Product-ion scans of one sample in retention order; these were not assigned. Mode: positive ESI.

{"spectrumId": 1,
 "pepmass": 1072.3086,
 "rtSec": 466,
 "peaks": {"281.0513": 3,"341.0208": 3,"355.0699": 12,"371.1034": 13,"429.0891": 9,"445.1193": 10,"503.1078": 4,"519.1429": 2,"577.1292": 1,"607.5729": 1,"664.4593": 1,"815.2235": 1,"1037.2684": 10,"1072.3113": 100}}

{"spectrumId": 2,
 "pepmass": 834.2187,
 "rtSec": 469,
 "peaks": {"221.0857": 13,"415.0391": 9,"489.0540": 14,"534.9727": 33,"549.0258": 11,"608.9960": 9,"623.0416": 18,"697.0599": 16,"711.1112": 35,"727.1332": 29,"799.1984": 18,"817.1713": 17,"817.2001": 53,"834.2189": 100}}

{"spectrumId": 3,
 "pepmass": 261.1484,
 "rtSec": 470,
 "peaks": {"98.9748": 100,"98.9950": 8,"99.9813": 28,"140.0006": 34,"141.0020": 20,"158.9995": 20,"159.0349": 16,"159.9976": 31,"160.0486": 12,"177.0515": 7,"201.0280": 20,"201.0647": 13,"208.1759": 8,"220.0568": 5}}

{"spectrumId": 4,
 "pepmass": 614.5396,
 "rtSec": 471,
 "peaks": {"88.1126": 69,"100.1141": 15,"252.9830": 16,"268.9804": 9,"281.0160": 14,"295.0306": 22,"355.2883": 17,"413.2679": 8,"563.3218": 15,"563.3549": 15,"579.3737": 27,"597.4448": 18,"597.4741": 58,"614.5394": 100}}

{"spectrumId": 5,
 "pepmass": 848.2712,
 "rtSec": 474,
 "peaks": {"221.0819": 2,"281.0503": 4,"285.0070": 2,"297.0811": 4,"341.0190": 12,"355.0688": 36,"371.1021": 37,"415.0552": 2,"429.0870": 22,"445.1171": 25,"503.1229": 3,"519.1389": 7,"593.1569": 3,"848.2717": 100}}

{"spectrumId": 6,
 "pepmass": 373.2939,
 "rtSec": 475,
 "peaks": {"95.0849": 2,"98.9765": 10,"102.1276": 5,"229.1750": 8,"268.9637": 27,"271.9413": 100,"289.9504": 26,"292.9847": 6,"295.0005": 6,"313.9086": 2,"313.9486": 2,"328.2034": 7,"355.2814": 17,"356.1186": 21}}

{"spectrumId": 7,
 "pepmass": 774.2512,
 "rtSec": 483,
 "peaks": {"147.0644": 4,"221.0843": 22,"281.0485": 5,"341.0200": 8,"355.0707": 16,"400.9863": 17,"429.0906": 9,"475.0033": 19,"489.0544": 14,"563.0726": 20,"651.1448": 77,"667.1761": 100,"757.2274": 20,"774.2518": 33}}

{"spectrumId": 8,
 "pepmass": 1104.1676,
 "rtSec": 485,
 "peaks": {"534.9658": 2,"668.9534": 2,"742.9698": 5,"788.8940": 8,"802.9409": 7,"876.9576": 22,"891.0098": 26,"893.0015": 2,"965.0296": 48,"981.0604": 38,"997.0931": 87,"1053.1029": 8,"1069.1366": 17,"1104.1711": 100}}

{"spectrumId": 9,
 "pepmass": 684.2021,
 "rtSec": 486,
 "peaks": {"147.0656": 1,"207.0319": 2,"221.0839": 7,"266.9996": 3,"281.0513": 5,"295.1022": 2,"341.0179": 25,"355.0697": 18,"359.0273": 4,"400.9848": 3,"429.0886": 41,"475.0062": 1,"489.0563": 2,"684.2020": 100}}

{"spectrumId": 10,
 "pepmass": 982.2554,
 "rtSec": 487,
 "peaks": {"221.0840": 8,"355.0705": 4,"475.0024": 3,"534.9673": 4,"594.9390": 4,"608.9832": 9,"683.0078": 7,"697.0557": 9,"771.0784": 18,"785.1332": 11,"801.1589": 10,"859.1464": 46,"875.1768": 78,"982.2554": 100}}

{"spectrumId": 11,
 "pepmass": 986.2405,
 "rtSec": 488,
 "peaks": {"685.0051": 8,"772.0770": 5,"773.0749": 26,"775.0743": 10,"789.1107": 17,"847.0799": 11,"861.1437": 6,"862.1573": 4,"863.1422": 27,"877.1682": 8,"878.1727": 12,"879.1678": 71,"969.2061": 16,"986.2455": 100}}

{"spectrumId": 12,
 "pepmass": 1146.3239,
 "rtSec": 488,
 "peaks": {"281.0475": 2,"341.0159": 1,"341.0302": 1,"355.0713": 10,"371.1016": 11,"429.0892": 9,"445.1212": 9,"503.1075": 3,"519.1397": 2,"577.1187": 2,"1095.2545": 1,"1111.2856": 9,"1111.3285": 1,"1146.3225": 100}}

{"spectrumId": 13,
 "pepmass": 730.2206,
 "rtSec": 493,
 "peaks": {"59.0658": 20,"60.0654": 5,"215.9513": 9,"565.8901": 5,"730.2177": 100}}

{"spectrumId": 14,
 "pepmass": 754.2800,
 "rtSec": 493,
 "peaks": {"88.1124": 62,"133.0846": 4,"694.1702": 11,"754.2823": 100}}

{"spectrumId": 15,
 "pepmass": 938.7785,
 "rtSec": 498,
 "peaks": {"149.0240": 15,"149.0580": 4,"167.0345": 4,"167.0736": 4,"261.1486": 6,"279.1565": 12,"391.2830": 100,"408.3013": 5,"419.3527": 21,"475.4136": 40,"475.4383": 4,"531.4727": 10,"548.5010": 66,"860.6859": 2}}

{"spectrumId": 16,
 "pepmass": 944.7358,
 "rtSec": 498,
 "peaks": {"301.1454": 2,"413.2664": 100,"414.2696": 77,"420.1904": 3,"553.3881": 2,"553.4586": 18,"554.4596": 40,"884.4402": 2,"884.4865": 2,"900.4999": 4,"901.5018": 3,"902.4873": 4,"944.7325": 82}}

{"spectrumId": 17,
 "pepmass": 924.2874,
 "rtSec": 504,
 "peaks": {"341.0182": 4,"355.0689": 11,"356.0726": 5,"357.0687": 6,"371.1032": 11,"372.1022": 5,"373.0991": 7,"429.0879": 5,"431.0849": 5,"445.1199": 6,"446.1237": 4,"447.1172": 5,"817.2083": 7,"924.2892": 100}}

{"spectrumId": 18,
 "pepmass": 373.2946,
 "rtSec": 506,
 "peaks": {"59.0624": 6,"98.9758": 9,"245.2327": 6,"263.2430": 10,"268.9734": 6,"270.9714": 7,"271.9402": 100,"289.9505": 34,"290.9477": 11,"312.9308": 6,"312.9957": 6,"355.2888": 18,"355.3116": 11,"356.1123": 22}}

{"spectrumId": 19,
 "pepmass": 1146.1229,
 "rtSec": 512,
 "peaks": {"802.9415": 2,"848.8555": 2,"862.9036": 3,"936.9303": 6,"950.9819": 3,"1024.9968": 19,"1113.0670": 100,"1129.0995": 5,"1131.0712": 2,"1146.1273": 97}}

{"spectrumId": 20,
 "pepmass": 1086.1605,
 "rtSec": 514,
 "peaks": {"221.0848": 2,"534.9656": 2,"608.9888": 1,"668.9563": 3,"742.9747": 4,"788.8850": 3,"802.9405": 5,"831.0490": 2,"876.9592": 11,"891.0121": 6,"965.0287": 38,"1053.1002": 53,"1069.1294": 40,"1086.1582": 100}}

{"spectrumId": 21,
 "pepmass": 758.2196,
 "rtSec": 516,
 "peaks": {"147.0656": 2,"207.0323": 2,"221.0846": 6,"281.0522": 25,"295.1040": 2,"299.0627": 5,"326.9656": 2,"341.0188": 13,"355.0710": 10,"359.0296": 2,"415.0370": 10,"429.0898": 17,"503.1086": 24,"758.2215": 100}}

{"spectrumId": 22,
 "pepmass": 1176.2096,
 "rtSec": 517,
 "peaks": {"668.9604": 2,"742.9794": 2,"876.9581": 6,"891.0071": 2,"950.9800": 4,"965.0282": 10,"1039.0439": 9,"1053.1006": 18,"1069.1346": 12,"1127.1185": 11,"1141.1680": 10,"1143.1495": 3,"1159.1875": 12,"1176.2090": 100}}

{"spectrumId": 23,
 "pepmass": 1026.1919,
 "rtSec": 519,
 "peaks": {"221.0839": 4,"534.9713": 2,"594.9340": 3,"608.9886": 3,"668.9537": 2,"683.0051": 3,"728.9241": 6,"742.9716": 8,"816.9911": 16,"831.0449": 6,"905.0647": 37,"993.1336": 42,"1009.1678": 13,"1026.1936": 100}}

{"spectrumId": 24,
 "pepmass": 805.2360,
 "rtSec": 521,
 "peaks": {"59.0617": 12,"413.2641": 5,"414.2643": 5,"415.2696": 1,"805.2433": 100}}

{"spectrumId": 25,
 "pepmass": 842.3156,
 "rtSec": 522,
 "peaks": {"100.1117": 4,"102.1279": 67,"780.1295": 9,"842.3112": 100}}

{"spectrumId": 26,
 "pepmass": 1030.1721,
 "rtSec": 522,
 "peaks": {"731.9280": 8,"732.9199": 10,"744.9876": 7,"746.9704": 15,"818.9793": 12,"819.9877": 12,"820.9926": 23,"833.0496": 8,"835.0355": 15,"907.0647": 11,"908.0676": 18,"909.0631": 78,"997.1313": 100,"1013.1652": 51}}

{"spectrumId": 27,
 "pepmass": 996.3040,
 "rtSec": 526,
 "peaks": {"221.0843": 1,"223.0601": 1,"281.0521": 4,"297.0821": 2,"341.0190": 4,"355.0698": 20,"359.0273": 1,"371.1023": 22,"429.0882": 12,"445.1207": 16,"503.1040": 2,"519.1381": 3,"667.1724": 2,"996.3067": 100}}

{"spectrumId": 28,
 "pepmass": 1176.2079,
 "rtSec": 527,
 "peaks": {"221.0837": 3,"668.9541": 2,"742.9719": 4,"802.9398": 4,"876.9576": 10,"891.0106": 6,"965.0306": 35,"1039.0486": 4,"1053.1011": 67,"1069.1335": 77,"1127.1215": 3,"1141.1666": 10,"1159.1812": 22,"1176.2103": 100}}

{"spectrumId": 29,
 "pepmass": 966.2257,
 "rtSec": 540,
 "peaks": {"221.0840": 6,"534.9677": 4,"549.0173": 3,"594.9373": 4,"608.9887": 3,"623.0431": 3,"668.9519": 8,"683.0065": 7,"757.0262": 11,"771.0771": 7,"845.0966": 24,"933.1655": 39,"949.1990": 24,"966.2244": 100}}

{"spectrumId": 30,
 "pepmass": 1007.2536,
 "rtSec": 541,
 "peaks": {"59.0621": 10,"413.2672": 4,"615.5764": 1,"820.8505": 6,"843.1199": 5,"867.2640": 2,"946.1837": 7,"946.9413": 5,"946.9826": 7,"989.8262": 2,"1007.2583": 100}}

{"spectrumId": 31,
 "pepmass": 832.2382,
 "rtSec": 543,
 "peaks": {"221.0843": 11,"266.9984": 3,"281.0512": 18,"295.1031": 3,"299.0617": 4,"341.0180": 7,"355.0704": 52,"400.9849": 3,"415.0371": 8,"429.0889": 12,"503.1075": 11,"577.1259": 6,"815.2130": 3,"832.2387": 100}}

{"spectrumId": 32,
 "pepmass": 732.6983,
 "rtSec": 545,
 "peaks": {"88.1134": 18,"120.9947": 1,"193.0161": 1,"647.4556": 4,"715.5159": 3,"715.5762": 5,"732.6980": 100}}

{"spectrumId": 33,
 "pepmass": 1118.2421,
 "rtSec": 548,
 "peaks": {"744.9694": 4,"816.9935": 3,"817.9946": 4,"818.9917": 11,"833.0453": 5,"905.0634": 3,"906.0637": 9,"907.0612": 39,"994.1315": 7,"995.1345": 70,"1010.1683": 9,"1011.1647": 86,"1101.2173": 21,"1118.2407": 100}}

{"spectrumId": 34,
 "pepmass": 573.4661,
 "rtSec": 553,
 "peaks": {"59.0627": 17,"102.1277": 4,"155.1427": 5,"300.2329": 3,"328.2613": 5,"355.2871": 17,"356.2888": 17,"383.3145": 53,"384.3205": 100,"411.3505": 13,"412.3504": 38,"440.3859": 4,"513.2665": 2,"556.4340": 2}}

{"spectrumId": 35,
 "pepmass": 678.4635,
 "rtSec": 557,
 "peaks": {"360.3523": 5,"361.3548": 12,"362.3571": 11,"363.3612": 3,"641.6294": 6,"642.6329": 63,"643.6348": 100}}

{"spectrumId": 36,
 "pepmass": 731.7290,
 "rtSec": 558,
 "peaks": {"73.0809": 2,"73.0869": 1,"74.0598": 2,"74.0980": 38,"102.1310": 4,"341.2590": 4,"640.6161": 13,"666.4249": 8,"680.4274": 4,"712.9256": 3,"713.7115": 4,"714.4522": 7,"714.4713": 4,"731.7220": 100}}

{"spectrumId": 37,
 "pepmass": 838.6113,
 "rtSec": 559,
 "peaks": {"419.2441": 12,"437.2526": 3,"498.3149": 3,"680.6164": 8,"761.5009": 5,"773.5360": 3,"778.5847": 100,"791.5505": 2,"838.6085": 47}}

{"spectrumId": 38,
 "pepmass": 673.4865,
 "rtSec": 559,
 "peaks": {"283.2205": 5,"358.3391": 17,"468.3228": 3,"638.6125": 100,"638.6536": 5}}

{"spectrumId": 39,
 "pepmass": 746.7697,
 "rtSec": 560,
 "peaks": {"88.0765": 7,"88.1133": 100,"89.1163": 15,"102.1295": 10,"327.2850": 5,"360.3531": 19,"361.3607": 24,"640.6202": 31,"640.6757": 3,"641.6340": 86,"664.6720": 2,"680.6230": 50,"686.5924": 3,"686.6284": 35}}

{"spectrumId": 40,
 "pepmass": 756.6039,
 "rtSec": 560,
 "peaks": {"337.2411": 19,"355.2503": 6,"360.3527": 1,"365.1443": 1,"366.1456": 1,"397.2925": 2,"416.3140": 1,"636.5240": 2,"659.5261": 1,"696.5820": 39,"714.6021": 3,"754.1754": 1,"756.6049": 100}}

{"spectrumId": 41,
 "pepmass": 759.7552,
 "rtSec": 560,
 "peaks": {"60.0866": 3,"100.1147": 6,"102.1285": 100,"337.2388": 19,"338.2484": 5,"339.2430": 5,"355.2522": 5,"696.5840": 14,"696.6064": 4,"697.5862": 6,"699.4662": 4,"699.5656": 4,"699.5974": 19,"759.7498": 89}}

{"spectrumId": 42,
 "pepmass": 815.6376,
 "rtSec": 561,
 "peaks": {"337.2381": 11,"355.2542": 7,"695.5724": 8,"696.5833": 31,"696.6268": 7,"714.5722": 5,"755.5533": 8,"755.5971": 50,"756.6069": 100,"764.5011": 7,"764.5337": 5,"774.5712": 13,"779.5853": 7,"815.6335": 12}}

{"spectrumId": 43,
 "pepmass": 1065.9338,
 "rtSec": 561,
 "peaks": {"149.0237": 11,"167.0329": 3,"261.1477": 4,"279.1592": 7,"360.3532": 5,"391.2836": 100,"408.3047": 3,"640.6264": 74,"658.6395": 3,"675.6618": 25,"1065.9370": 19}}

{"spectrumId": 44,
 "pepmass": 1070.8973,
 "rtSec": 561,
 "peaks": {"413.2648": 89,"663.4470": 3,"680.6161": 100,"1070.8947": 87}}

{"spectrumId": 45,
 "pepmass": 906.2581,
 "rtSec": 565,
 "peaks": {"221.0849": 14,"281.0517": 15,"295.1033": 7,"299.0619": 4,"341.0182": 16,"355.0701": 40,"359.0288": 4,"415.0370": 6,"429.0884": 55,"503.1075": 9,"577.1250": 3,"651.1431": 4,"889.2313": 7,"906.2558": 100}}

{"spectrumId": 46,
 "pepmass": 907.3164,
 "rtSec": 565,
 "peaks": {"221.0846": 27,"222.0851": 10,"281.0516": 28,"282.0520": 14,"295.1030": 12,"341.0184": 29,"342.0192": 19,"355.0703": 79,"356.0713": 58,"429.0887": 100,"430.0903": 94,"503.1067": 11,"504.1071": 13,"890.2325": 19}}

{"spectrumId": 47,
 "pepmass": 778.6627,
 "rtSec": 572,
 "peaks": {"221.0476": 13,"237.0428": 10,"461.2891": 4,"473.3285": 18,"479.3029": 4,"489.3221": 4,"491.3390": 18,"507.3315": 3,"725.6065": 6,"731.5824": 5,"743.6191": 100,"760.6479": 4,"761.6291": 28,"778.6564": 77}}

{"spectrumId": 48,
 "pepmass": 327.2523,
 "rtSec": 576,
 "peaks": {"57.0724": 9,"67.0582": 1,"109.1017": 4,"127.1131": 13,"137.0243": 2,"152.0615": 3,"215.0234": 10,"224.9403": 2,"224.9794": 32,"228.0935": 3,"251.0430": 8,"266.0068": 4,"266.9881": 69,"327.2530": 100}}

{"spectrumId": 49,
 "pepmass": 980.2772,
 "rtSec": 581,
 "peaks": {"207.0323": 3,"221.0845": 11,"281.0516": 20,"295.1036": 6,"299.0620": 6,"341.0190": 11,"355.0705": 26,"369.1223": 4,"415.0371": 8,"429.0887": 37,"503.1075": 35,"963.2514": 9,"977.1185": 3,"980.2755": 100}}

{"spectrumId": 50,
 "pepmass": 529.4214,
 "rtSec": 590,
 "peaks": {"59.0629": 33,"88.1105": 3,"102.1303": 3,"139.1226": 15,"413.2675": 6,"529.4230": 100}}

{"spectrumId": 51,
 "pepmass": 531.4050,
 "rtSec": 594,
 "peaks": {"327.2499": 62,"328.2617": 27,"341.2387": 34,"342.2302": 34,"342.2636": 100,"356.2950": 49,"369.2671": 21,"370.2604": 21,"370.3077": 57,"471.1112": 24,"471.1771": 40,"471.2690": 32,"489.2834": 24,"513.1949": 25}}

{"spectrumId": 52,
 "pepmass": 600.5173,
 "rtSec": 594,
 "peaks": {"57.0721": 3,"102.1288": 23,"127.1080": 3,"155.1440": 7,"183.1775": 3,"327.2523": 45,"355.2868": 11,"383.3167": 32,"411.3492": 48,"413.2509": 6,"439.3778": 100,"467.4055": 5,"598.5875": 6,"600.5145": 83}}

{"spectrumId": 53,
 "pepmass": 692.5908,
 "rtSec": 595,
 "peaks": {"191.1838": 4,"219.1385": 5,"331.2326": 4,"455.3549": 9,"469.3608": 4,"595.2376": 6,"599.2213": 7,"632.5716": 3,"674.2531": 4,"675.5580": 11,"675.5791": 10,"675.6024": 4,"675.7032": 7,"692.5993": 100}}

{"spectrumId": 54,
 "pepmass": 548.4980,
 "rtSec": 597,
 "peaks": {"102.1259": 9,"107.0535": 16,"149.0588": 49,"167.0727": 24,"419.3547": 63,"451.3560": 19,"468.3929": 20,"475.4161": 100,"475.4528": 17,"489.2756": 13,"507.2669": 17,"531.4112": 31,"531.4997": 11,"548.4990": 68}}

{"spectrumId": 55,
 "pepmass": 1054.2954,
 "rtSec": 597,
 "peaks": {"221.0846": 11,"281.0517": 16,"295.1037": 7,"299.0623": 5,"341.0186": 7,"355.0704": 32,"369.1232": 5,"415.0380": 7,"429.0893": 26,"503.1084": 26,"577.1273": 10,"1037.2717": 13,"1050.9001": 4,"1054.2946": 100}}

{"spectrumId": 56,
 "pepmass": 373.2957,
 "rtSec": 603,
 "peaks": {"98.9755": 8,"201.1473": 3,"229.1786": 5,"229.9265": 3,"245.2247": 4,"263.2343": 4,"270.9745": 4,"271.9396": 100,"289.9503": 33,"290.9405": 5,"312.9626": 11,"332.0047": 2,"355.2862": 21,"356.1122": 10}}

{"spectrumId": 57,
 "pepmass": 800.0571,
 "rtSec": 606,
 "peaks": {"59.0626": 9,"149.0217": 2,"279.1519": 1,"391.2839": 3,"392.2880": 4,"742.0092": 11,"800.0621": 100}}

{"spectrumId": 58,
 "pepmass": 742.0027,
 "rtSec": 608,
 "peaks": {"467.4500": 2,"495.4418": 2,"496.4444": 3,"523.4722": 2,"524.4689": 3,"533.8563": 3,"577.8427": 28,"601.8221": 8,"637.7611": 3,"659.9228": 11,"661.7505": 2,"681.8364": 2,"706.6877": 2,"742.0092": 100}}

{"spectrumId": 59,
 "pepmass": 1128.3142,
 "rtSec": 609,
 "peaks": {"221.0846": 8,"281.0518": 10,"295.1040": 5,"341.0187": 5,"355.0703": 22,"369.1227": 4,"415.0371": 4,"429.0887": 25,"503.1082": 14,"577.1267": 5,"651.1446": 3,"1111.2893": 13,"1124.6807": 3,"1128.3123": 100}}

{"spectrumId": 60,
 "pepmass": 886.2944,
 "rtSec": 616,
 "peaks": {"580.8290": 5,"581.8354": 57,"582.8389": 5,"612.8854": 2,"613.8912": 31,"614.8946": 2,"886.2955": 100}}

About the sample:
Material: lipid standards
Run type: standard
Method: positive mode
Dataset: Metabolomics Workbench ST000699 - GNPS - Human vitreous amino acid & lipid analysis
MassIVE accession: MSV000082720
